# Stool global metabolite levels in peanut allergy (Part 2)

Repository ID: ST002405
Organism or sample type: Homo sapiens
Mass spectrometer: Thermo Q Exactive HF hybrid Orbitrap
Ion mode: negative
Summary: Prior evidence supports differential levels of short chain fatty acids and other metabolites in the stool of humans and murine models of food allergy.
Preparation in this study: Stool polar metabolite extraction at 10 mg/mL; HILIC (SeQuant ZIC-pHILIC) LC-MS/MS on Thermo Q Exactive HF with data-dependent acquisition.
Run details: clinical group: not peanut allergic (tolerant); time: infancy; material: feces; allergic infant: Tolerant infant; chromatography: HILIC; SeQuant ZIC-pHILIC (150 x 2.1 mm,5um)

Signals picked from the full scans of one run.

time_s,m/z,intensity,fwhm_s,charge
1221,195.086,9.7e4,23,-
1221,94.992,9.4e4,41,-
1221,129.055,5.2e4,37,-
1221,131.082,4.6e4,18,-
1221,93.018,4.2e4,32,-
1221,96.976,4.0e4,16,-
1222,143.071,6.6e4,165,-
1223,89.039,6.5e4,14,-
1223,105.935,4.4e4,25,-
1226,89.038,3.9e4,5,-
1230,91.039,6.7e4,7,-
1235,235.953,6.0e4,439,-
1239,93.018,3.8e4,21,-
1241,129.055,4.8e4,55,-
1243,89.038,6.4e4,5,-
1244,116.928,5.0e4,27,-
1246,128.034,4.0e4,9,-
1249,101.023,6.1e4,50,-
1249,89.038,5.4e4,10,-
1250,114.055,8.0e4,100,-
1252,140.965,4.3e4,71,-
1255,93.018,4.1e4,10,-
1257,89.039,6.6e4,34,-
1257,91.039,6.4e4,27,-
1258,96.976,4.0e4,9,-
1259,101.060,7.1e4,82,-
1259,246.930,4.1e4,296,-
1262,91.039,6.1e4,8,-
1262,105.935,4.3e4,20,-
1263,115.076,1.1e5,24,-
1265,89.038,6.4e4,5,-
1265,93.018,4.1e4,8,-
1268,116.928,4.1e4,12,-
1270,89.008,6.4e4,13,-
1274,180.957,4.5e4,348,-
1279,94.963,3.9e4,21,-
1282,94.992,1.4e5,51,-
1284,115.076,9.4e4,13,-
1284,117.018,8.3e4,54,-
1284,102.055,7.4e4,24,-
1284,89.038,6.1e4,9,-
1286,91.039,6.8e4,43,-
1286,105.935,6.0e4,24,-
1286,96.976,4.3e4,18,-
1288,93.018,4.2e4,17,-
1290,89.008,6.5e4,13,-
1292,105.935,4.6e4,41,-
1295,115.076,9.6e4,33,1
1297,143.107,1.7e5,179,1
1298,94.963,3.9e4,16,-
1299,89.008,6.3e4,10,-
1299,143.071,5.0e4,15,1
1303,94.992,1.6e5,19,-
1309,93.018,3.8e4,8,-
1310,114.055,6.7e4,95,-
1313,89.039,6.9e4,20,-
1313,91.039,6.0e4,5,-
1313,101.023,5.1e4,79,-
1316,102.055,8.0e4,84,1
1316,143.071,6.5e4,105,-
1316,93.018,4.2e4,12,-
1316,94.963,3.8e4,35,-
1317,89.008,7.0e4,25,-
1318,129.055,4.7e4,71,-
1318,115.039,4.1e4,11,-
1320,89.038,5.0e4,5,-
1320,94.963,4.0e4,7,-
1321,140.965,4.4e4,36,-
1321,96.976,4.3e4,22,-
1326,87.008,6.5e4,56,-
1333,91.039,6.0e4,26,-
1337,116.071,1.5e5,185,-
1338,117.018,7.9e4,45,-
1339,89.038,7.0e4,30,-
1342,94.992,2.2e5,44,-
1342,101.023,5.4e4,30,-
1343,105.935,4.2e4,28,-
1346,93.018,4.2e4,12,-
1347,89.008,6.6e4,9,-
1347,76.969,4.4e4,15,-
1351,89.008,5.2e4,4,-
1353,89.039,5.5e4,13,-
1354,122.967,2.0e5,164,-
1354,89.009,5.7e4,5,-
1358,91.039,7.1e4,45,-
1358,93.018,4.4e4,33,-
1358,96.959,4.1e4,68,-
1359,92.021,8.2e4,243,-
1359,328.879,7.4e4,376,-
1360,89.008,6.8e4,21,-
1362,121.029,1.7e5,206,-
1366,101.023,4.9e4,15,-
1366,94.963,4.2e4,15,-
1367,96.976,4.0e4,48,-
1370,89.038,7.0e4,9,-
1375,87.044,1.1e5,302,-
1375,255.900,4.8e4,279,-
1375,96.976,3.8e4,18,-
1376,101.060,6.7e4,172,-
1376,89.009,5.6e4,12,-
1376,235.904,5.0e4,217,-
1378,89.038,6.7e4,22,-
1381,288.886,7.8e4,284,-
1381,89.038,7.2e4,11,-
1381,129.055,3.8e4,15,-
1382,105.935,3.9e4,18,-
1383,102.055,6.5e4,28,-
1386,89.008,5.1e4,12,-
1388,101.023,4.8e4,24,-
1390,117.018,6.5e4,18,-
1398,89.039,6.8e4,17,-
1398,94.963,4.2e4,34,-
1401,89.038,5.1e4,7,-
1401,114.055,5.0e4,12,-
1402,96.976,4.6e4,18,-
1403,134.960,1.0e5,370,-
1405,89.039,5.1e4,9,-
1405,96.959,4.0e4,88,-
1410,89.008,7.2e4,39,-
1410,114.055,5.4e4,86,-
1410,105.935,4.9e4,22,-
1410,96.976,3.9e4,17,-
1411,122.967,1.8e5,32,-
1411,102.055,6.1e4,22,-
1412,89.038,5.4e4,7,-
1412,140.965,4.6e4,162,1
1415,101.023,4.9e4,24,-
1416,93.018,4.3e4,41,-
1418,93.000,8.6e4,264,-
1418,89.039,7.1e4,20,-
1418,89.008,5.7e4,8,-
1424,89.039,3.9e4,5,-
1426,91.039,7.9e4,96,-
1427,122.967,1.7e5,8,-
1428,89.008,6.8e4,13,-
1428,129.055,4.4e4,12,-
1431,143.071,6.7e4,48,1
1431,102.055,6.3e4,20,-
1434,89.038,4.8e4,8,-
1437,89.008,7.0e4,12,-
1437,94.963,3.8e4,33,-
1443,74.993,8.5e4,325,1
1445,102.055,5.2e4,13,-
1450,143.107,1.8e5,79,-
1451,89.038,7.1e4,17,-
1453,129.055,5.2e4,86,-
1458,89.039,7.3e4,15,-
1460,89.008,6.7e4,11,-
1463,89.008,6.1e4,5,-
1463,101.023,5.6e4,66,-
1468,89.008,7.0e4,7,-
1470,93.018,4.6e4,23,-
1470,105.935,4.0e4,37,-
1471,117.018,6.8e4,86,-
1476,89.038,7.3e4,20,-
1476,101.060,5.5e4,22,-
1476,76.969,4.4e4,210,-
1476,129.055,4.0e4,9,-
1483,96.976,3.8e4,17,-
1485,262.907,7.0e4,298,-
1487,121.029,1.8e5,150,1
1487,74.993,8.1e4,73,-
1488,143.107,1.7e5,59,-
1488,115.076,1.2e5,251,1
1488,91.039,7.9e4,34,-
1488,89.008,7.5e4,12,-
1488,171.139,6.0e4,16,-
1488,94.963,4.0e4,16,-
1488,89.039,4.0e4,7,-
1489,101.023,5.1e4,38,-
1491,87.008,6.6e4,201,-
1492,89.039,7.5e4,15,-
1492,102.055,6.6e4,53,-
1493,116.071,1.2e5,35,-
1493,96.976,4.0e4,25,-
1493,140.965,4.0e4,30,1
1494,101.060,5.7e4,16,-
1494,308.883,3.9e4,74,-
1497,129.055,5.1e4,35,-
1500,93.018,4.0e4,16,-
1503,89.008,7.7e4,27,-
1503,115.039,3.8e4,22,-
1505,89.039,7.5e4,8,-
1505,101.060,4.9e4,13,-
1506,89.008,6.9e4,6,-
1508,131.071,3.9e4,33,-
1512,89.038,6.4e4,18,-
1512,100.966,3.8e4,16,-
1513,114.055,5.7e4,32,-
1514,394.851,7.0e4,328,-
1515,91.039,6.9e4,11,-
1515,93.018,4.6e4,23,-
1521,89.038,8.0e4,24,-
1521,101.003,4.9e4,25,-
1525,291.895,1.1e5,71,-
1525,102.055,5.1e4,26,-
1525,450.841,3.9e4,60,-
1526,100.966,4.5e4,17,-
1529,143.071,7.9e4,106,-
1529,101.060,5.5e4,20,-
1529,129.055,4.7e4,18,-
1530,102.055,5.1e4,5,-
1531,87.044,9.8e4,157,-
1531,101.023,4.5e4,9,-
1533,91.039,6.9e4,17,-
1534,344.877,8.1e4,66,1
1534,364.873,6.4e4,59,-
1535,397.859,6.2e4,65,-
1535,101.023,4.6e4,8,-
1535,96.976,3.8e4,8,-
1537,117.018,6.9e4,41,-
1537,105.935,4.6e4,48,-
1538,93.000,8.4e4,124,-
1538,89.008,7.4e4,9,-
1538,101.980,5.2e4,34,-
1541,93.018,4.5e4,15,-
1542,143.107,1.8e5,20,-
1542,114.055,5.8e4,20,-
1542,115.039,4.4e4,29,-
1543,89.008,8.0e4,7,-
1543,128.034,4.0e4,16,-
1546,88.039,1.4e5,8,-
1546,101.060,6.8e4,22,-
1546,101.023,4.5e4,8,-
1547,311.891,6.3e4,66,-
1547,96.976,4.2e4,12,-
1548,89.038,7.0e4,13,-
1548,102.055,6.2e4,28,-
1548,101.002,5.3e4,6,-
1553,114.055,4.2e4,7,-
1555,116.071,1.3e5,55,-
1555,92.021,7.9e4,38,-
1556,91.039,7.5e4,42,-
1556,417.855,4.7e4,59,-
1556,89.008,4.4e4,11,-
1556,115.039,4.1e4,21,-
1557,88.039,1.3e5,30,-
1559,93.000,6.9e4,17,-
1559,129.055,5.9e4,29,-
1559,101.060,4.7e4,29,-
1559,98.024,3.8e4,30,-
1561,101.980,6.3e4,44,-
1561,114.055,5.5e4,25,-
1561,144.942,5.0e4,7,-
1561,140.965,4.9e4,29,-
1564,100.966,1.4e5,10,-
1564,94.963,3.8e4,43,-
1565,101.988,6.7e4,13,-
1565,128.035,4.8e4,11,-
1565,102.989,4.6e4,10,-
1565,103.039,4.4e4,15,-
1567,89.008,9.3e4,25,-
1568,129.055,5.9e4,12,-
1569,105.935,4.8e4,17,-
1570,101.002,2.1e5,8,-
1570,145.005,1.0e5,14,-
1570,166.995,1.0e5,7,-
1570,102.989,5.9e4,23,-
1570,124.971,4.2e4,23,-
1572,100.000,1.1e5,16,-
1572,121.029,1.1e5,10,-
1572,200.957,8.2e4,31,-
1572,789.401,5.6e4,7,-
1572,96.976,4.0e4,8,-
1572,92.033,3.8e4,111,-
1572,908.705,3.8e4,9,-
1573,115.075,9.5e4,15,-
1573,335.900,4.8e4,19,-
1573,174.985,4.4e4,48,-
1573,754.081,4.4e4,17,-
1573,91.005,4.3e4,43,-
1573,171.102,3.8e4,6,-
1575,189.942,2.1e5,23,-
1575,166.917,1.4e5,22,-
1575,188.891,1.3e5,21,-
1575,122.942,1.3e5,22,-
1575,144.943,1.2e5,25,-
1575,162.921,1.1e5,18,-
1575,168.961,1.0e5,26,-
1575,89.008,9.3e4,18,-
1575,228.868,7.2e4,21,-
1575,334.922,6.6e4,23,-
1575,273.925,6.1e4,16,-
1575,184.922,5.8e4,23,-
1575,123.970,5.7e4,18,-
1575,771.742,5.0e4,25,-
1575,401.369,4.2e4,5,-
1576,328.879,7.5e4,26,-
1576,146.979,7.4e4,27,-
1576,632.791,6.1e4,27,-
1576,93.018,5.0e4,41,-
1577,378.886,2.4e5,19,-
1577,484.850,2.2e5,22,-
1577,440.886,2.1e5,21,-
1577,222.914,1.9e5,37,-
1577,84.990,1.6e5,29,-
1577,824.725,1.6e5,40,-
1577,336.894,8.4e4,22,-
1577,262.907,7.6e4,26,-
1577,559.814,7.1e4,32,-
1577,367.895,6.0e4,14,-
1577,180.958,5.9e4,34,-
1577,117.018,5.5e4,13,-
1577,325.903,5.4e4,18,-
1577,732.091,5.2e4,7,-
1577,202.952,4.9e4,14,-
1577,128.034,4.8e4,12,-
1577,128.980,4.7e4,19,-
1577,791.738,4.0e4,5,-
1577,314.900,3.8e4,19,-
1578,124.001,2.3e5,21,-
1578,92.021,7.8e4,24,-
1578,685.774,7.2e4,22,-
1578,930.688,6.6e4,38,-
1578,166.054,5.8e4,9,-
1578,129.055,5.1e4,10,-
1578,431.868,5.0e4,7,-
1578,161.045,4.3e4,82,-
1578,453.850,4.2e4,17,-
1578,394.851,4.1e4,18,-
1578,348.387,3.8e4,19,-
1580,150.962,1.5e5,24,-
1580,190.954,1.3e5,23,-
1580,89.039,9.0e4,18,-
1580,389.877,6.4e4,34,-
1580,164.071,4.0e4,65,-
1581,506.832,2.3e5,26,1
1581,166.996,1.5e5,19,-
1581,188.986,1.4e5,19,-
1581,122.991,1.4e5,12,-
1581,162.997,1.2e5,19,-
1581,168.972,8.6e4,15,-
1581,228.995,7.9e4,14,-
1581,462.868,6.8e4,19,-
1581,256.927,6.1e4,20,-
1581,85.985,5.2e4,27,-
1581,185.014,4.9e4,19,-
1581,143.991,4.6e4,16,-
1582,121.029,1.2e5,14,-
1582,190.943,9.8e4,23,-
1582,230.936,9.5e4,16,-
1582,546.825,9.3e4,23,-
1582,665.778,8.8e4,34,1
1582,101.980,7.9e4,29,-
1582,738.756,7.2e4,16,-
1582,101.988,7.2e4,19,-
1582,185.012,5.9e4,11,-
1582,123.970,5.3e4,10,-
1582,683.440,3.9e4,9,-
1584,100.001,1.4e5,16,-
1584,91.039,8.0e4,15,-
1584,579.811,4.4e4,22,-
1584,877.705,4.0e4,11,-
1584,105.935,3.9e4,6,-
1585,116.071,1.4e5,77,-
1585,143.071,8.2e4,88,-
1585,131.070,5.0e4,66,-
1586,114.055,6.4e4,33,-
1586,102.055,6.1e4,32,-
1586,199.170,4.8e4,30,-
1586,431.868,4.1e4,11,-
1587,124.001,2.0e5,10,-
1587,93.000,8.6e4,10,-
1587,146.979,4.6e4,16,-
1588,122.991,1.1e5,19,-
1588,718.760,1.1e5,41,-
1588,89.038,8.8e4,20,-
1588,101.060,6.1e4,31,-
1588,166.054,5.1e4,12,-
1588,140.965,5.1e4,17,-
1588,91.037,4.0e4,47,-
1590,101.023,5.3e4,15,-
1590,134.960,5.2e4,32,-
1590,115.039,4.4e4,22,-
1591,115.075,9.5e4,16,-
1591,76.969,4.7e4,7,-
1591,134.985,4.1e4,19,-
1592,105.935,4.4e4,31,-
1592,128.034,4.0e4,14,-
1593,129.055,5.1e4,19,-
1593,102.055,4.6e4,10,-
1593,101.988,4.6e4,15,-
1595,145.007,6.2e4,11,-
1595,166.997,4.8e4,6,-
1595,105.935,4.8e4,9,-
1596,91.039,7.1e4,18,-
1596,101.980,7.1e4,25,-
1596,101.060,5.0e4,24,-
1598,89.008,7.5e4,13,-
1601,101.003,1.0e5,20,-
1601,129.055,4.9e4,14,-
1602,102.055,4.0e4,17,-
1602,144.942,3.8e4,13,-
1604,121.029,1.8e5,84,-
1604,115.076,1.1e5,60,-
1604,100.966,8.7e4,6,-
1604,93.018,4.6e4,32,-
1605,397.859,5.7e4,35,-
1606,89.038,8.3e4,12,-
1609,364.873,5.4e4,34,-
